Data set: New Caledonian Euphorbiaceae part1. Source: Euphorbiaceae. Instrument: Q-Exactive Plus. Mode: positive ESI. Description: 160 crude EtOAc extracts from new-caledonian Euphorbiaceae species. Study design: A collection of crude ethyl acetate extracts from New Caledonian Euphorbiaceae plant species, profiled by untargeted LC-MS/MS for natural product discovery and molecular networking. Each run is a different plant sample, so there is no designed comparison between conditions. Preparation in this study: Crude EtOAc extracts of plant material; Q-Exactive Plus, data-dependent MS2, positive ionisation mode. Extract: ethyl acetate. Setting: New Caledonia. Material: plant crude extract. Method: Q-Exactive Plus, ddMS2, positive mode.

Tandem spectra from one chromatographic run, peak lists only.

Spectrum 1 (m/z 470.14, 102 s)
m/z & intensità (%) \\
114.0915 & 17 \\
175.0362 & 17 \\
185.0419 & 7 \\
209.1646 & 7 \\
227.1750 & 10 \\
228.1594 & 13 \\
229.0681 & 9 \\
245.1860 & 6 \\
317.0841 & 100 \\
318.0875 & 27 \\
337.0890 & 17 \\
341.2420 & 6 \\
358.2690 & 9 \\
470.1349 & 49 \\

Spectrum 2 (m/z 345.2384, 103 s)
m/z & intensità (%) \\
55.0549 & 3 \\
69.0703 & 3 \\
96.0812 & 7 \\
114.0915 & 100 \\
115.0756 & 3 \\
115.0952 & 3 \\
132.1019 & 15 \\
195.1492 & 3 \\
214.1432 & 3 \\
227.1754 & 8 \\
228.1593 & 59 \\
229.1623 & 4 \\
245.1858 & 15 \\
327.2275 & 21 \\

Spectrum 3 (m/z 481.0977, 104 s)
m/z & intensità (%) \\
61.0289 & 1 \\
63.9280 & 2 \\
63.9316 & 7 \\
69.0340 & 3 \\
81.0339 & 1 \\
85.0288 & 11 \\
97.0286 & 2 \\
127.0388 & 1 \\
273.0393 & 2 \\
319.0447 & 100 \\
320.0479 & 10 \\

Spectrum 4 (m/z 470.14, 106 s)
m/z & intensità (%) \\
114.0913 & 7 \\
175.0365 & 8 \\
175.1188 & 4 \\
227.1750 & 4 \\
229.0692 & 8 \\
234.9894 & 6 \\
248.1301 & 4 \\
317.0838 & 100 \\
318.0879 & 29 \\
329.0733 & 4 \\
337.0886 & 15 \\
388.4604 & 4 \\
425.8081 & 5 \\
470.1337 & 38 \\

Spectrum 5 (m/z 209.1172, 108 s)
m/z & intensità (%) \\
71.0497 & 16 \\
79.0547 & 15 \\
93.0703 & 16 \\
105.0701 & 14 \\
107.0858 & 26 \\
121.0649 & 24 \\
121.1013 & 29 \\
131.0855 & 65 \\
145.1011 & 41 \\
149.0960 & 100 \\
163.1116 & 38 \\
165.0909 & 20 \\
191.1065 & 54 \\
209.1170 & 40 \\

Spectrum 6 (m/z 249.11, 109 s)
m/z & intensità (%) \\
55.9351 & 5 \\
95.0023 & 2 \\
114.0915 & 100 \\
165.9711 & 3 \\
170.9139 & 6 \\
188.9243 & 15 \\
197.9609 & 3 \\
203.9381 & 3 \\
208.0178 & 5 \\
211.8905 & 2 \\
221.9966 & 4 \\
249.1101 & 45 \\

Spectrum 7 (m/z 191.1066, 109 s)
m/z & intensità (%) \\
61.0114 & 20 \\
105.0700 & 12 \\
107.0858 & 11 \\
117.0700 & 15 \\
119.0857 & 15 \\
131.0856 & 100 \\
145.1011 & 63 \\
147.0805 & 14 \\
149.0960 & 32 \\
150.9510 & 15 \\
163.0751 & 20 \\
163.1106 & 13 \\
173.0960 & 39 \\
191.1066 & 90 \\

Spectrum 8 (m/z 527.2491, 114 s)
m/z & intensità (%) \\
81.0338 & 3 \\
85.0290 & 3 \\
93.0698 & 3 \\
95.0858 & 5 \\
99.0807 & 9 \\
107.0859 & 5 \\
109.0285 & 3 \\
121.1014 & 15 \\
127.0392 & 4 \\
153.0182 & 100 \\
154.0224 & 3 \\
171.0290 & 12 \\
177.1637 & 39 \\
195.1745 & 5 \\

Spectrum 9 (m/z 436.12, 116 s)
m/z & intensità (%) \\
283.0601 & 45 \\
284.0636 & 49 \\
285.0658 & 92 \\
286.0686 & 17 \\
311.0815 & 16 \\
313.0705 & 34 \\
314.0740 & 41 \\
315.0763 & 100 \\
316.0788 & 18 \\
325.0974 & 29 \\
339.0764 & 43 \\
351.0773 & 20 \\
381.0874 & 19 \\
399.0977 & 20 \\

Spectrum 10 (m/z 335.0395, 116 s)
m/z & intensità (%) \\
137.0233 & 7 \\
205.0498 & 10 \\
217.0498 & 23 \\
221.0445 & 12 \\
233.0444 & 38 \\
245.0446 & 45 \\
261.0394 & 55 \\
262.0428 & 15 \\
273.0394 & 70 \\
288.0239 & 6 \\
289.0344 & 100 \\
290.0371 & 7 \\
291.0500 & 35 \\
317.0284 & 5 \\

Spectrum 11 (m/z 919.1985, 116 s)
m/z & intensità (%) \\
64.0891 & 31 \\
341.0266 & 45 \\
354.9899 & 27 \\
366.9899 & 39 \\
385.0012 & 35 \\
397.0004 & 34 \\
403.0122 & 26 \\
437.0844 & 100 \\
455.0947 & 52 \\
608.0374 & 25 \\
622.0537 & 26 \\
649.0409 & 27 \\
650.0460 & 30 \\
679.0500 & 25 \\

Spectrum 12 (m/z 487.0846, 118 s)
m/z & intensità (%) \\
64.0056 & 38 \\
169.0474 & 4 \\
185.0421 & 38 \\
219.2561 & 3 \\
268.9126 & 3 \\
324.0242 & 100 \\
325.0314 & 53 \\
366.9898 & 43 \\
385.0012 & 4 \\
403.0092 & 6 \\
487.0829 & 20 \\

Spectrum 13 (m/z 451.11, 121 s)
m/z & intensità (%) \\
287.0547 & 51 \\
288.0580 & 100 \\
289.0602 & 30 \\
290.0626 & 2 \\

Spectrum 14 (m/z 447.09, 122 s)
m/z & intensità (%) \\
257.0444 & 100 \\
258.0483 & 11 \\
285.0396 & 1 \\
286.0471 & 48 \\

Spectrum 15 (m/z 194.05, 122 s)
m/z & intensità (%) \\
116.9295 & 3 \\
133.0284 & 100 \\
134.0316 & 13 \\
135.0439 & 3 \\
137.0596 & 17 \\
138.0633 & 3 \\
149.0597 & 11 \\
165.0546 & 19 \\
166.0580 & 3 \\
166.9950 & 4 \\
178.0259 & 39 \\
179.0292 & 8 \\
185.0058 & 5 \\
194.0528 & 100 \\

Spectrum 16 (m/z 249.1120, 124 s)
m/z & intensità (%) \\
129.0700 & 21 \\
131.0854 & 32 \\
143.0854 & 9 \\
157.0647 & 16 \\
159.0803 & 77 \\
161.0960 & 22 \\
171.0803 & 17 \\
187.0752 & 56 \\
189.0908 & 30 \\
199.0748 & 9 \\
204.0779 & 33 \\
216.0779 & 14 \\
231.1015 & 21 \\
249.1119 & 100 \\

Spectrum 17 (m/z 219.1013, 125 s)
m/z & intensità (%) \\
129.0700 & 13 \\
131.0855 & 25 \\
141.0698 & 15 \\
157.0647 & 18 \\
158.0726 & 7 \\
159.0805 & 27 \\
169.0646 & 13 \\
174.0674 & 42 \\
175.0750 & 11 \\
186.0677 & 12 \\
189.0909 & 100 \\
190.0941 & 7 \\
201.0908 & 39 \\
219.1013 & 46 \\

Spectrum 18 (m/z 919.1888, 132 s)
m/z & intensità (%) \\
63.9215 & 21 \\
71.0494 & 3 \\
85.0285 & 6 \\
162.0624 & 1 \\
169.0467 & 33 \\
324.0230 & 9 \\
325.0307 & 100 \\
326.0344 & 10 \\
471.0877 & 8 \\
554.2903 & 1 \\
599.0454 & 2 \\
627.0602 & 26 \\
628.0607 & 6 \\
645.0684 & 3 \\

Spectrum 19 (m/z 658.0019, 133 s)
m/z & intensità (%) \\
137.0233 & 3 \\
374.9788 & 24 \\
375.9831 & 2 \\
387.9523 & 2 \\
388.9590 & 3 \\
391.9854 & 4 \\
392.9891 & 9 \\
433.9763 & 3 \\
492.9840 & 2 \\
508.9806 & 5 \\
583.9995 & 5 \\
602.0128 & 6 \\
630.0071 & 6 \\
658.0032 & 100 \\

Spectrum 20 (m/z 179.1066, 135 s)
m/z & intensità (%) \\
91.0547 & 4 \\
93.0703 & 12 \\
105.0701 & 8 \\
107.0858 & 31 \\
109.1015 & 4 \\
119.0855 & 5 \\
121.0649 & 5 \\
123.1172 & 3 \\
133.1012 & 56 \\
134.9561 & 6 \\
135.1169 & 3 \\
151.1118 & 4 \\
161.0960 & 27 \\
179.1065 & 100 \\

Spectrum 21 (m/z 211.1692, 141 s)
m/z & intensità (%) \\
69.0705 & 24 \\
81.0703 & 41 \\
95.0496 & 27 \\
95.0859 & 54 \\
99.0808 & 74 \\
109.1014 & 100 \\
119.0858 & 20 \\
123.0807 & 21 \\
133.1011 & 22 \\
135.1167 & 60 \\
137.0960 & 43 \\
151.1479 & 22 \\
155.1063 & 20 \\
193.1587 & 22 \\

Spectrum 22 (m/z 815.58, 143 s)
m/z & intensità (%) \\
334.7698 & 1 \\
368.2034 & 1 \\
493.1978 & 1 \\
574.5135 & 1 \\
625.2049 & 1 \\
665.8931 & 1 \\
815.5811 & 100 \\

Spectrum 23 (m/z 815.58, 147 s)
m/z & intensità (%) \\
372.9709 & 1 \\
496.1562 & 1 \\
815.5803 & 100 \\

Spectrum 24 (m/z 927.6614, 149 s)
m/z & intensità (%) \\
64.4702 & 1 \\
927.6607 & 100 \\

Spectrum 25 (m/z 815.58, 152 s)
m/z & intensità (%) \\
63.9733 & 6 \\
114.0913 & 1 \\
815.5798 & 100 \\

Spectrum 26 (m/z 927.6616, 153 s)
m/z & intensità (%) \\
64.4801 & 2 \\
927.6613 & 100 \\

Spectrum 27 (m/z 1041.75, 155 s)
m/z & intensità (%) \\
1040.7454 & 92 \\
1041.7476 & 100 \\

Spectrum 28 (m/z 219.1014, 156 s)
m/z & intensità (%) \\
129.0698 & 14 \\
131.0854 & 27 \\
141.0696 & 16 \\
157.0646 & 20 \\
158.0725 & 8 \\
159.0803 & 30 \\
169.0643 & 15 \\
174.0673 & 47 \\
175.0748 & 12 \\
186.0672 & 12 \\
189.0907 & 100 \\
190.0940 & 8 \\
201.0907 & 39 \\
219.1013 & 41 \\

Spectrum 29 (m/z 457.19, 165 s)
m/z & intensità (%) \\
96.0810 & 4 \\
114.0913 & 53 \\
137.0593 & 6 \\
195.0284 & 13 \\
209.1636 & 9 \\
231.0646 & 36 \\
249.0754 & 100 \\
250.0786 & 10 \\
267.0858 & 10 \\
303.1218 & 37 \\
313.0697 & 47 \\
314.0748 & 5 \\
385.1276 & 53 \\
386.1303 & 10 \\

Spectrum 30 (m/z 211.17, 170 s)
m/z & intensità (%) \\
81.0703 & 10 \\
83.0857 & 14 \\
93.0703 & 9 \\
95.0494 & 26 \\
95.0857 & 38 \\
99.0442 & 16 \\
99.0806 & 100 \\
107.0857 & 9 \\
109.1012 & 42 \\
135.1165 & 14 \\
137.0960 & 27 \\
155.1061 & 25 \\
193.1586 & 14 \\
211.1694 & 10 \\

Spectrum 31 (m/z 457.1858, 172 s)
m/z & intensità (%) \\
114.0915 & 19 \\
137.0594 & 9 \\
177.0181 & 7 \\
195.0283 & 21 \\
231.0644 & 39 \\
249.0752 & 100 \\
250.0785 & 8 \\
267.0852 & 21 \\
303.1223 & 35 \\
313.0699 & 69 \\
314.0720 & 10 \\
367.1153 & 13 \\
385.1274 & 62 \\
386.1294 & 9 \\

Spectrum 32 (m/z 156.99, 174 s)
m/z & intensità (%) \\
53.9397 & 10 \\
72.9376 & 5 \\
74.9380 & 29 \\
78.9973 & 10 \\
92.9483 & 10 \\
97.0078 & 26 \\
106.9920 & 69 \\
110.0714 & 8 \\
115.9640 & 100 \\
125.0024 & 88 \\
126.9552 & 15 \\
133.9497 & 7 \\
133.9744 & 21 \\
144.9656 & 5 \\

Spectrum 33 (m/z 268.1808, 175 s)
m/z & intensità (%) \\
64.0544 & 7 \\
74.0969 & 100 \\
75.1002 & 1 \\
175.1227 & 13 \\
195.0914 & 49 \\
196.0952 & 3 \\
268.1807 & 15 \\

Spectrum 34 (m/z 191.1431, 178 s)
m/z & intensità (%) \\
63.9562 & 20 \\
71.0497 & 23 \\
105.0701 & 16 \\
107.0857 & 44 \\
109.1013 & 87 \\
121.1011 & 40 \\
123.0804 & 16 \\
131.0854 & 44 \\
133.1012 & 27 \\
135.0803 & 60 \\
147.1168 & 21 \\
149.1322 & 15 \\
173.1322 & 60 \\
191.1428 & 100 \\

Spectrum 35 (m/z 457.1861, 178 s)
m/z & intensità (%) \\
114.0916 & 29 \\
137.0591 & 9 \\
163.0388 & 6 \\
177.0179 & 5 \\
195.0294 & 18 \\
231.0649 & 60 \\
232.0678 & 4 \\
249.0755 & 100 \\
267.0861 & 21 \\
303.1231 & 27 \\
313.0703 & 85 \\
314.0732 & 4 \\
367.1178 & 33 \\
385.1281 & 65 \\

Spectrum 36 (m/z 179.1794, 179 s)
m/z & intensità (%) \\
55.0547 & 5 \\
57.0705 & 11 \\
67.0548 & 17 \\
69.0704 & 8 \\
81.0703 & 41 \\
95.0858 & 77 \\
109.1013 & 100 \\
123.1167 & 71 \\
134.9559 & 12 \\
137.1323 & 17 \\
150.9508 & 10 \\
155.9744 & 5 \\
174.9848 & 9 \\
179.1790 & 23 \\

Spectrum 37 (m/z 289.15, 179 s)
m/z & intensità (%) \\
92.0496 & 2 \\
94.0654 & 10 \\
195.0914 & 100 \\
196.0947 & 22 \\
289.1521 & 20 \\

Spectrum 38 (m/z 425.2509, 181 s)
m/z & intensità (%) \\
69.0703 & 5 \\
114.0914 & 35 \\
278.9709 & 4 \\
425.2502 & 100 \\

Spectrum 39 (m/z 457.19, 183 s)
m/z & intensità (%) \\
114.0914 & 100 \\
115.0947 & 5 \\
209.1647 & 6 \\
227.1750 & 10 \\
228.1587 & 26 \\
231.0646 & 32 \\
245.1846 & 10 \\
249.0750 & 32 \\
303.1212 & 8 \\
313.0702 & 27 \\
341.2424 & 8 \\
358.2693 & 5 \\
367.1174 & 8 \\
385.1279 & 13 \\

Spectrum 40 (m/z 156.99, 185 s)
m/z & intensità (%) \\
53.9397 & 11 \\
64.0666 & 6 \\
74.9380 & 33 \\
78.9974 & 13 \\
92.9484 & 10 \\
97.0078 & 28 \\
106.9921 & 65 \\
110.0715 & 7 \\
113.9634 & 6 \\
115.9641 & 100 \\
125.0024 & 82 \\
126.9553 & 14 \\
133.9498 & 8 \\
133.9743 & 23 \\

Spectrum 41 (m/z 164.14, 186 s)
m/z & intensità (%) \\
55.9350 & 9 \\
72.9376 & 13 \\
84.9599 & 6 \\
90.9479 & 9 \\
93.0703 & 2 \\
100.0243 & 2 \\
105.9349 & 1 \\
107.0856 & 2 \\
113.9636 & 49 \\
118.9422 & 1 \\
131.9740 & 11 \\
135.9453 & 4 \\
140.9720 & 3 \\
164.1429 & 100 \\

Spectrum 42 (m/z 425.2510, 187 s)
m/z & intensità (%) \\
102.0260 & 5 \\
108.9171 & 5 \\
114.0914 & 34 \\
343.3462 & 5 \\
425.2500 & 100 \\

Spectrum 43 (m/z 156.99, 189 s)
m/z & intensità (%) \\
53.9397 & 10 \\
72.9375 & 7 \\
74.9380 & 31 \\
78.9974 & 12 \\
92.9483 & 11 \\
97.0078 & 26 \\
106.9921 & 65 \\
110.0712 & 7 \\
113.9638 & 5 \\
115.9641 & 100 \\
125.0024 & 90 \\
126.9553 & 15 \\
133.9498 & 6 \\
133.9744 & 19 \\

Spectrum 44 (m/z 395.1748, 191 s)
m/z & intensità (%) \\
57.0704 & 2 \\
85.0652 & 1 \\
96.0811 & 1 \\
98.0966 & 100 \\
99.0999 & 3 \\
182.1536 & 17 \\
214.0283 & 1 \\
294.0904 & 2 \\
311.1165 & 55 \\
312.1194 & 3 \\
329.1959 & 1 \\
395.1731 & 3 \\

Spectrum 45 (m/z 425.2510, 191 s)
m/z & intensità (%) \\
71.0036 & 3 \\
79.0543 & 3 \\
114.0911 & 27 \\
230.9087 & 3 \\
425.2507 & 100 \\

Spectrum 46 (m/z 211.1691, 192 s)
m/z & intensità (%) \\
81.0703 & 68 \\
95.0857 & 54 \\
109.0648 & 32 \\
109.1011 & 86 \\
111.0803 & 34 \\
119.0855 & 53 \\
121.1011 & 44 \\
123.0803 & 53 \\
123.1166 & 36 \\
133.1008 & 54 \\
135.1167 & 63 \\
137.0960 & 100 \\
147.1164 & 43 \\
175.1476 & 45 \\

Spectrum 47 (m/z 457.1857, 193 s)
m/z & intensità (%) \\
114.0915 & 18 \\
123.0439 & 37 \\
177.0181 & 8 \\
195.0289 & 34 \\
231.0648 & 100 \\
233.0810 & 16 \\
249.0752 & 95 \\
267.0869 & 17 \\
283.0602 & 15 \\
303.1222 & 43 \\
311.0558 & 17 \\
313.0707 & 31 \\
367.1185 & 16 \\
385.1264 & 8 \\

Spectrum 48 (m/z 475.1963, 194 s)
m/z & intensità (%) \\
114.0915 & 10 \\
161.8311 & 5 \\
195.0293 & 26 \\
231.0647 & 47 \\
249.0751 & 100 \\
267.0871 & 11 \\
280.9132 & 5 \\
303.1221 & 49 \\
303.1549 & 5 \\
313.0689 & 41 \\
321.1348 & 13 \\
339.0477 & 5 \\
385.1273 & 31 \\

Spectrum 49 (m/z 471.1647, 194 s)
m/z & intensità (%) \\
114.0910 & 9 \\
137.0229 & 100 \\
195.0278 & 7 \\
207.1005 & 5 \\
233.0809 & 5 \\
245.0792 & 5 \\
263.0903 & 7 \\
297.0384 & 30 \\
315.0495 & 5 \\
325.0320 & 7 \\
327.0502 & 5 \\
353.1021 & 6 \\
381.0958 & 25 \\
399.1036 & 7 \\

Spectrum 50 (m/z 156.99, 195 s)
m/z & intensità (%) \\
53.9397 & 8 \\
72.9375 & 6 \\
74.9380 & 34 \\
78.9974 & 8 \\
92.9483 & 10 \\
97.0078 & 22 \\
106.9921 & 51 \\
110.0713 & 7 \\
113.9635 & 5 \\
115.9641 & 100 \\
125.0024 & 65 \\
126.9553 & 12 \\
133.9502 & 6 \\
133.9744 & 23 \\

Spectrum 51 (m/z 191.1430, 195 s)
m/z & intensità (%) \\
71.0496 & 35 \\
85.0650 & 20 \\
105.0698 & 28 \\
107.0857 & 77 \\
109.1012 & 78 \\
121.1011 & 66 \\
123.0801 & 20 \\
131.0853 & 39 \\
133.1010 & 37 \\
135.0802 & 26 \\
145.1008 & 22 \\
147.1164 & 40 \\
173.1322 & 49 \\
191.1426 & 100 \\

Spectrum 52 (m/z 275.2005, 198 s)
m/z & intensità (%) \\
67.0547 & 33 \\
79.0547 & 26 \\
81.0703 & 48 \\
91.0545 & 37 \\
93.0701 & 50 \\
95.0859 & 43 \\
105.0700 & 81 \\
107.0856 & 25 \\
119.0854 & 72 \\
121.1010 & 26 \\
131.0854 & 25 \\
133.1010 & 100 \\
147.1164 & 68 \\
275.1999 & 95 \\

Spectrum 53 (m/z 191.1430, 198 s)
m/z & intensità (%) \\
61.0111 & 17 \\
105.0700 & 14 \\
105.9631 & 16 \\
107.0855 & 38 \\
109.1013 & 21 \\
121.1012 & 32 \\
131.0852 & 28 \\
133.1008 & 26 \\
135.0802 & 100 \\
147.1167 & 15 \\
149.1319 & 14 \\
150.9509 & 16 \\
173.1322 & 45 \\
191.1427 & 66 \\

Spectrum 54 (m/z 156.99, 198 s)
m/z & intensità (%) \\
53.9397 & 8 \\
72.9375 & 5 \\
74.9380 & 33 \\
78.9974 & 10 \\
92.9483 & 10 \\
97.0078 & 23 \\
106.9921 & 58 \\
110.0714 & 7 \\
113.9637 & 5 \\
115.9641 & 100 \\
125.0024 & 72 \\
126.9554 & 12 \\
133.9499 & 7 \\
133.9745 & 21 \\

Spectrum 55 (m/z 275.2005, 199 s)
m/z & intensità (%) \\
67.0548 & 27 \\
81.0703 & 45 \\
91.0544 & 41 \\
93.0701 & 32 \\
95.0858 & 34 \\
105.0700 & 87 \\
107.0858 & 34 \\
119.0856 & 71 \\
121.1012 & 29 \\
131.0854 & 26 \\
133.1011 & 100 \\
145.1010 & 29 \\
147.1166 & 58 \\
275.1999 & 75 \\

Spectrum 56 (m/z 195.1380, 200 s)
m/z & intensità (%) \\
67.0548 & 50 \\
69.0703 & 28 \\
81.0703 & 100 \\
90.9480 & 36 \\
91.0546 & 31 \\
93.0702 & 66 \\
95.0858 & 45 \\
107.0856 & 38 \\
118.9249 & 59 \\
133.1010 & 42 \\
135.1167 & 62 \\
149.1324 & 28 \\
159.1165 & 30 \\
195.1370 & 28 \\

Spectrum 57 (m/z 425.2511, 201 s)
m/z & intensità (%) \\
95.0388 & 3 \\
114.0914 & 4 \\
156.1105 & 2 \\
335.1378 & 3 \\
425.2503 & 100 \\

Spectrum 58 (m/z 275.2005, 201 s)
m/z & intensità (%) \\
67.0548 & 24 \\
79.0548 & 24 \\
81.0703 & 39 \\
91.0546 & 37 \\
93.0702 & 32 \\
95.0858 & 26 \\
105.0701 & 64 \\
107.0858 & 34 \\
119.0856 & 60 \\
131.0854 & 24 \\
133.1011 & 100 \\
145.1011 & 27 \\
147.1168 & 50 \\
275.2003 & 78 \\

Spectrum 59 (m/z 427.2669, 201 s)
m/z & intensità (%) \\
75.0358 & 2 \\
101.0853 & 2 \\
114.0913 & 3 \\
227.2570 & 2 \\
427.2657 & 100 \\

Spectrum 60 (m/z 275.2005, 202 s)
m/z & intensità (%) \\
67.0547 & 29 \\
79.0546 & 29 \\
81.0703 & 49 \\
91.0544 & 39 \\
93.0701 & 41 \\
95.0857 & 29 \\
105.0700 & 81 \\
107.0856 & 43 \\
119.0854 & 70 \\
131.0856 & 30 \\
133.1010 & 100 \\
145.1010 & 32 \\
147.1165 & 58 \\
275.2001 & 81 \\

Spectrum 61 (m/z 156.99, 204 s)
m/z & intensità (%) \\
53.9397 & 8 \\
72.9376 & 6 \\
74.9380 & 29 \\
78.9974 & 11 \\
92.9483 & 9 \\
97.0078 & 20 \\
106.9921 & 51 \\
110.0713 & 8 \\
113.9638 & 5 \\
115.9641 & 100 \\
125.0024 & 69 \\
126.9553 & 11 \\
133.9501 & 5 \\
133.9745 & 21 \\

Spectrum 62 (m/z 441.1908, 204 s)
m/z & intensità (%) \\
123.0441 & 8 \\
137.0595 & 34 \\
177.0176 & 33 \\
195.0286 & 100 \\
196.0320 & 18 \\
231.0647 & 15 \\
233.0804 & 78 \\
234.0838 & 22 \\
249.0754 & 38 \\
250.0784 & 12 \\
251.0910 & 15 \\
267.0866 & 11 \\
313.0701 & 91 \\
314.0737 & 39 \\

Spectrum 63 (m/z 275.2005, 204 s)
m/z & intensità (%) \\
67.0548 & 29 \\
69.0703 & 26 \\
81.0702 & 47 \\
91.0546 & 40 \\
93.0702 & 44 \\
95.0858 & 43 \\
105.0701 & 85 \\
107.0857 & 42 \\
119.0855 & 79 \\
121.1011 & 30 \\
133.1011 & 100 \\
145.1009 & 30 \\
147.1168 & 79 \\
275.1998 & 99 \\

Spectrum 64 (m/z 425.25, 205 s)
m/z & intensità (%) \\
64.9561 & 31 \\
67.0932 & 4 \\
71.9285 & 4 \\
114.0917 & 16 \\
425.2509 & 100 \\

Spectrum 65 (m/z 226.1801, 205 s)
m/z & intensità (%) \\
55.0549 & 21 \\
57.0706 & 23 \\
67.0549 & 23 \\
69.0704 & 33 \\
81.0703 & 72 \\
83.0860 & 78 \\
93.0700 & 29 \\
95.0858 & 59 \\
97.1014 & 47 \\
107.0858 & 46 \\
121.1013 & 44 \\
163.1479 & 56 \\
180.1745 & 100 \\
226.1803 & 35 \\

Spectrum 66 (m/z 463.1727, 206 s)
m/z & intensità (%) \\
61.0255 & 4 \\
66.0301 & 11 \\
66.0332 & 5 \\
102.1161 & 6 \\
114.0914 & 25 \\
161.8044 & 5 \\
200.0187 & 5 \\
255.0628 & 26 \\
335.0526 & 76 \\
391.1151 & 100 \\
392.1178 & 8 \\
446.7097 & 6 \\
463.1735 & 8 \\

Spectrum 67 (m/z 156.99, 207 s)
m/z & intensità (%) \\
53.9398 & 8 \\
72.9376 & 5 \\
74.9380 & 32 \\
78.9974 & 10 \\
92.9484 & 10 \\
97.0078 & 21 \\
106.9921 & 52 \\
110.0713 & 5 \\
113.9637 & 5 \\
115.9641 & 100 \\
125.0025 & 70 \\
126.9553 & 10 \\
133.9500 & 6 \\
133.9744 & 18 \\

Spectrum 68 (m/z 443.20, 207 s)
m/z & intensità (%) \\
137.0595 & 38 \\
138.0627 & 18 \\
177.0179 & 28 \\
178.0215 & 17 \\
195.0286 & 100 \\
196.0322 & 58 \\
233.0804 & 62 \\
234.0838 & 68 \\
249.0764 & 21 \\
250.0783 & 28 \\
252.0940 & 14 \\
313.0703 & 47 \\
314.0736 & 98 \\
315.0754 & 26 \\

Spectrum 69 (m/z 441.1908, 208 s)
m/z & intensità (%) \\
123.0439 & 6 \\
137.0594 & 30 \\
177.0177 & 44 \\
195.0285 & 71 \\
231.0650 & 17 \\
233.0804 & 85 \\
234.0836 & 7 \\
249.0753 & 44 \\
251.0909 & 10 \\
267.0860 & 8 \\
295.0590 & 9 \\
313.0699 & 100 \\
314.0734 & 9 \\
369.1318 & 6 \\

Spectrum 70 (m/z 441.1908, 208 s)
m/z & intensità (%) \\
137.0594 & 35 \\
177.0177 & 32 \\
195.0285 & 100 \\
196.0320 & 16 \\
231.0652 & 17 \\
233.0803 & 78 \\
234.0839 & 22 \\
249.0753 & 36 \\
250.0787 & 9 \\
251.0910 & 16 \\
267.0860 & 11 \\
313.0699 & 90 \\
314.0733 & 39 \\
369.1331 & 7 \\

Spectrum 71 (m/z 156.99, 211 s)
m/z & intensità (%) \\
53.9397 & 8 \\
72.9376 & 5 \\
74.9380 & 32 \\
78.9974 & 8 \\
92.9484 & 11 \\
97.0078 & 20 \\
106.9921 & 51 \\
110.0713 & 5 \\
113.9637 & 4 \\
115.9641 & 100 \\
125.0024 & 68 \\
126.9553 & 9 \\
133.9501 & 4 \\
133.9744 & 22 \\

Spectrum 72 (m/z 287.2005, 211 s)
m/z & intensità (%) \\
93.0701 & 10 \\
95.0858 & 82 \\
107.0855 & 17 \\
117.0699 & 11 \\
119.0856 & 29 \\
121.1011 & 53 \\
135.1167 & 10 \\
145.1010 & 10 \\
147.1164 & 10 \\
213.1635 & 17 \\
231.1380 & 10 \\
241.1946 & 100 \\
269.1893 & 16 \\
287.2001 & 33 \\

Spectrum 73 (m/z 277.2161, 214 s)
m/z & intensità (%) \\
67.0547 & 56 \\
69.0704 & 31 \\
79.0547 & 54 \\
81.0703 & 65 \\
83.0859 & 33 \\
93.0701 & 100 \\
95.0858 & 59 \\
105.0699 & 30 \\
107.0857 & 60 \\
109.1012 & 36 \\
121.1012 & 46 \\
133.1011 & 36 \\
135.1167 & 54 \\
277.2156 & 58 \\

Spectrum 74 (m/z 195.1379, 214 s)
m/z & intensità (%) \\
67.0548 & 52 \\
79.0546 & 32 \\
81.0339 & 19 \\
81.0703 & 100 \\
91.0545 & 32 \\
93.0701 & 65 \\
95.0858 & 43 \\
107.0857 & 31 \\
133.1010 & 53 \\
135.1166 & 60 \\
149.1322 & 25 \\
159.1164 & 25 \\
177.1270 & 20 \\
195.1377 & 26 \\

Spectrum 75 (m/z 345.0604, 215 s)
m/z & intensità (%) \\
229.0477 & 1 \\
285.0395 & 11 \\
286.0115 & 1 \\
299.0172 & 1 \\
301.0334 & 3 \\
302.0415 & 1 \\
312.0267 & 3 \\
313.0338 & 100 \\
314.0391 & 12 \\
315.0131 & 13 \\
329.0287 & 6 \\
330.0366 & 92 \\
331.0398 & 7 \\
345.0601 & 80 \\

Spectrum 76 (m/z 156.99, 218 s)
m/z & intensità (%) \\
53.9397 & 6 \\
72.9376 & 5 \\
74.9380 & 31 \\
78.9974 & 8 \\
92.9484 & 11 \\
97.0079 & 19 \\
106.9921 & 43 \\
110.0715 & 5 \\
113.9635 & 4 \\
115.9641 & 100 \\
125.0025 & 59 \\
126.9554 & 9 \\
133.9501 & 5 \\
133.9745 & 20 \\

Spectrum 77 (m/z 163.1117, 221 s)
m/z & intensità (%) \\
69.0340 & 15 \\
72.9376 & 6 \\
79.0547 & 6 \\
84.9601 & 25 \\
93.0702 & 36 \\
105.0701 & 9 \\
107.0857 & 100 \\
113.9638 & 19 \\
119.0855 & 12 \\
121.0647 & 6 \\
121.1012 & 43 \\
135.1167 & 94 \\
145.1010 & 44 \\
163.1115 & 77 \\

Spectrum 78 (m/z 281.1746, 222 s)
m/z & intensità (%) \\
57.0342 & 37 \\
67.0548 & 62 \\
79.0547 & 100 \\
81.0704 & 63 \\
83.0495 & 37 \\
91.0546 & 60 \\
93.0703 & 79 \\
95.0859 & 53 \\
105.0700 & 41 \\
107.0858 & 61 \\
119.0855 & 40 \\
135.1168 & 30 \\
147.1167 & 35 \\
163.1116 & 95 \\

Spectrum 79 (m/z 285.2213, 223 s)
m/z & intensità (%) \\
95.0859 & 23 \\
109.1015 & 27 \\
119.0856 & 19 \\
121.1013 & 22 \\
131.0853 & 29 \\
143.0855 & 20 \\
157.1012 & 19 \\
159.1167 & 20 \\
185.1322 & 21 \\
197.1325 & 19 \\
227.1792 & 40 \\
239.1793 & 27 \\
267.2106 & 54 \\
285.2211 & 100 \\

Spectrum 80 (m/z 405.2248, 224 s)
m/z & intensità (%) \\
50.3237 & 3 \\
64.5311 & 12 \\
64.5348 & 18 \\
66.0560 & 3 \\
96.7674 & 4 \\
112.3565 & 3 \\
152.4292 & 3 \\
383.6497 & 4 \\
392.1164 & 4 \\
405.2240 & 100 \\

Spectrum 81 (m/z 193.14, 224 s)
m/z & intensità (%) \\
72.0449 & 4 \\
91.0545 & 1 \\
100.0760 & 7 \\
109.0650 & 1 \\
119.0492 & 100 \\
120.0525 & 17 \\
193.1416 & 11 \\

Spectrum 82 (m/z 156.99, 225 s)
m/z & intensità (%) \\
53.9397 & 7 \\
72.9376 & 5 \\
74.9380 & 31 \\
78.9974 & 8 \\
92.9484 & 10 \\
97.0079 & 15 \\
106.9921 & 42 \\
110.0713 & 5 \\
113.9638 & 4 \\
115.9641 & 100 \\
125.0025 & 55 \\
126.9554 & 8 \\
133.9501 & 5 \\
133.9745 & 19 \\

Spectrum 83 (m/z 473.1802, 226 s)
m/z & intensità (%) \\
195.0298 & 8 \\
207.0285 & 28 \\
217.0490 & 9 \\
222.0885 & 25 \\
231.0655 & 23 \\
237.0757 & 11 \\
249.0756 & 12 \\
250.0829 & 100 \\
251.0885 & 8 \\
261.0760 & 9 \\
264.0989 & 10 \\
303.1221 & 21 \\
327.0486 & 20 \\
399.1031 & 8 \\

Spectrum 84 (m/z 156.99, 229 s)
m/z & intensità (%) \\
53.9397 & 5 \\
72.9376 & 4 \\
74.9380 & 30 \\
78.9974 & 8 \\
92.9484 & 10 \\
97.0078 & 19 \\
106.9921 & 41 \\
110.0713 & 6 \\
113.9638 & 4 \\
115.9641 & 100 \\
125.0025 & 56 \\
126.9555 & 7 \\
133.9499 & 4 \\
133.9745 & 21 \\

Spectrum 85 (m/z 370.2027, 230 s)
m/z & intensità (%) \\
58.0658 & 32 \\
72.0812 & 2 \\
106.0653 & 100 \\
107.0685 & 3 \\
119.0604 & 2 \\
147.0916 & 1 \\
195.0915 & 2 \\
313.1440 & 4 \\
370.2022 & 13 \\

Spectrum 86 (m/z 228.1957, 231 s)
m/z & intensità (%) \\
55.0549 & 27 \\
67.0548 & 46 \\
69.0705 & 18 \\
81.0703 & 42 \\
83.0859 & 47 \\
95.0858 & 100 \\
97.1015 & 22 \\
107.0857 & 9 \\
109.1013 & 77 \\
119.0859 & 15 \\
123.1169 & 9 \\
133.1012 & 14 \\
175.1480 & 18 \\
212.0653 & 28 \\

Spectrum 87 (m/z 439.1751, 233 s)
m/z & intensità (%) \\
63.9471 & 13 \\
63.9509 & 9 \\
81.0701 & 2 \\
219.0651 & 2 \\
231.0648 & 100 \\
232.0679 & 6 \\
249.0754 & 31 \\
257.0792 & 2 \\
285.1118 & 36 \\
286.1166 & 2 \\
303.1226 & 81 \\
304.1269 & 11 \\
311.0556 & 3 \\
367.1183 & 27 \\

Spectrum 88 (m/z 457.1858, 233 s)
m/z & intensità (%) \\
54.0410 & 5 \\
183.0279 & 4 \\
195.0280 & 5 \\
218.2320 & 5 \\
231.0650 & 81 \\
232.0681 & 5 \\
249.0752 & 39 \\
285.1128 & 41 \\
303.1220 & 100 \\
303.8572 & 5 \\
304.1240 & 7 \\
313.0703 & 5 \\
321.1336 & 5 \\
367.1167 & 19 \\

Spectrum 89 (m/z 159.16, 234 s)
m/z & intensità (%) \\
55.9351 & 80 \\
57.0705 & 28 \\
72.9377 & 14 \\
88.9688 & 13 \\
90.9480 & 19 \\
102.0916 & 98 \\
107.9507 & 16 \\
114.9717 & 13 \\
117.9596 & 31 \\
128.9508 & 100 \\
135.9453 & 50 \\
146.9612 & 33 \\
153.9558 & 20 \\
159.1572 & 37 \\

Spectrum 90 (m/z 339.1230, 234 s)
m/z & intensità (%) \\
135.0438 & 100 \\
137.0598 & 66 \\
187.0749 & 43 \\
203.0856 & 14 \\
231.0803 & 38 \\
261.0903 & 15 \\
268.0730 & 12 \\
269.0803 & 56 \\
277.0836 & 14 \\
281.0792 & 13 \\
289.0854 & 74 \\
291.1008 & 59 \\
306.0883 & 24 \\
321.1106 & 31 \\

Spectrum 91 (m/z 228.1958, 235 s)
m/z & intensità (%) \\
55.0549 & 20 \\
67.0548 & 33 \\
69.0704 & 19 \\
81.0703 & 39 \\
83.0859 & 41 \\
93.0702 & 9 \\
95.0859 & 100 \\
97.1016 & 22 \\
109.1013 & 56 \\
119.0856 & 15 \\
123.1166 & 9 \\
133.1012 & 16 \\
175.1478 & 18 \\
212.0651 & 14 \\
